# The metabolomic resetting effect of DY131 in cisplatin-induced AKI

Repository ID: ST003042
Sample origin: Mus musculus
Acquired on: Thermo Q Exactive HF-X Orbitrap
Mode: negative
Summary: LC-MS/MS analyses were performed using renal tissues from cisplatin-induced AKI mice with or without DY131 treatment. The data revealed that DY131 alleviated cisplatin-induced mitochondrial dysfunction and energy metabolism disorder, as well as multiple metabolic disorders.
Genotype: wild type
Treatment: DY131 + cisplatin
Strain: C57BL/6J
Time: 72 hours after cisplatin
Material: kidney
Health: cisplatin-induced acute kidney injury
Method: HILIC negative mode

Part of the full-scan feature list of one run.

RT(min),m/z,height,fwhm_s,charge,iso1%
5.66,167.118,5.2e4,6,-,-
5.67,109.051,1.8e5,5,-,-
5.67,147.946,9.2e4,6,-,-
5.67,102.018,4.6e4,4,-,-
5.67,206.154,3.8e4,28,-,-
5.67,240.160,2.7e4,5,-,-
5.67,202.025,2.4e4,28,-,-
5.67,194.081,1.8e4,5,-,-
5.69,175.983,1.1e5,11,-,-
5.69,242.043,5.0e4,5,-,-
5.69,199.968,4.5e4,5,-,-
5.69,125.034,3.4e4,4,-,-
5.69,306.155,3.0e4,4,-,-
5.70,116.933,1.6e5,28,-,-
5.70,173.056,1.3e5,4,-,-
5.70,125.899,9.2e4,28,-,-
5.70,253.092,7.7e4,4,-,-
5.70,218.006,4.7e4,28,-,-
5.70,167.012,4.1e4,8,-,-
5.70,118.040,3.0e4,26,-,-
5.70,104.042,2.4e4,21,-,-
5.70,252.892,2.2e4,14,-,-
5.70,153.029,2.0e4,25,-,-
5.70,186.112,1.8e4,17,-,-
5.72,123.901,2.1e5,29,-,-
5.72,105.018,5.6e4,30,-,-
5.72,199.097,4.9e4,5,-,-
5.72,131.993,4.9e4,10,-,-
5.72,160.910,2.5e4,28,-,-
5.72,241.217,1.7e4,14,-,-
5.72,334.838,1.5e4,10,-,-
5.72,432.814,1.3e4,4,-,-
5.74,138.019,8.3e4,26,-,-
5.74,165.040,5.4e4,8,-,-
5.74,134.864,2.4e4,5,-,-
5.74,183.973,1.8e4,8,-,-
5.74,269.212,1.7e4,23,-,-
5.75,140.034,2.1e4,10,-,-
5.75,455.085,1.6e4,4,-,-
5.77,132.867,3.9e4,8,-,-
5.77,236.860,2.4e4,9,-,-
5.78,162.939,7.9e4,12,-,-
5.78,211.081,3.7e4,7,-,-
5.78,251.201,1.2e4,15,-,-
5.81,179.055,1.2e5,11,-,-
5.81,235.981,3.1e4,6,-,-
5.81,93.008,2.3e4,14,-,-
5.81,169.086,2.0e4,9,-,-
5.81,162.055,1.9e4,24,-,-
5.83,125.017,1.7e5,4,-,-
5.83,256.235,6.0e4,30,-,-
5.83,148.039,4.7e4,27,-,-
5.83,139.050,1.5e4,7,-,-
5.83,325.184,1.1e4,11,-,-
5.85,280.236,3.8e4,25,-,-
5.86,187.097,2.4e5,5,1,9
5.86,174.991,6.8e4,29,-,-
5.86,144.065,4.2e4,27,-,-
5.86,255.109,4.0e4,7,-,-
5.86,253.217,3.9e4,27,-,-
5.86,106.040,1.4e4,10,-,-
5.86,306.171,1.2e4,6,-,-
5.88,419.063,2.3e5,7,1,15
5.88,167.020,1.8e5,5,-,-
5.88,99.007,1.6e5,6,-,-
5.88,171.102,1.5e5,135,-,-
5.88,418.067,5.6e4,7,-,-
5.88,165.018,3.5e4,4,-,-
5.88,437.074,3.4e4,5,-,-
5.88,278.929,1.7e4,6,-,-
5.88,134.864,1.1e4,4,-,-
5.89,428.071,2.8e4,7,-,-
5.89,196.001,2.8e4,9,-,-
5.89,455.084,2.2e4,6,-,-
5.89,123.055,1.9e4,8,-,-
5.91,272.161,1.8e4,10,-,-
5.91,219.007,8.6e3,10,-,-
5.92,149.044,5.2e4,4,-,-
5.94,129.055,7.1e4,16,-,-
5.94,205.082,6.0e4,4,-,-
5.94,293.175,1.6e4,14,-,-
5.94,139.050,1.2e4,6,-,-
5.94,262.955,1.2e4,11,-,-
5.96,165.040,3.5e4,8,-,-
5.96,207.050,3.4e4,5,-,-
5.96,199.169,1.7e4,16,-,-
5.97,185.081,3.0e4,10,-,-
5.97,212.092,1.3e4,9,-,-
5.99,163.024,1.5e5,8,-,-
5.99,157.122,5.7e4,11,-,-
5.99,230.103,5.3e4,4,-,-
5.99,264.040,1.6e4,7,-,-
5.99,220.007,1.3e4,13,-,-
5.99,169.061,1.1e4,8,-,-
5.99,236.918,1.0e4,7,-,-
6.01,145.061,1.2e5,5,-,-
6.01,78.958,2.8e4,8,-,-
6.01,263.057,8.6e3,7,-,-
6.02,199.035,9.0e4,4,-,-
6.02,179.037,6.5e4,10,-,-
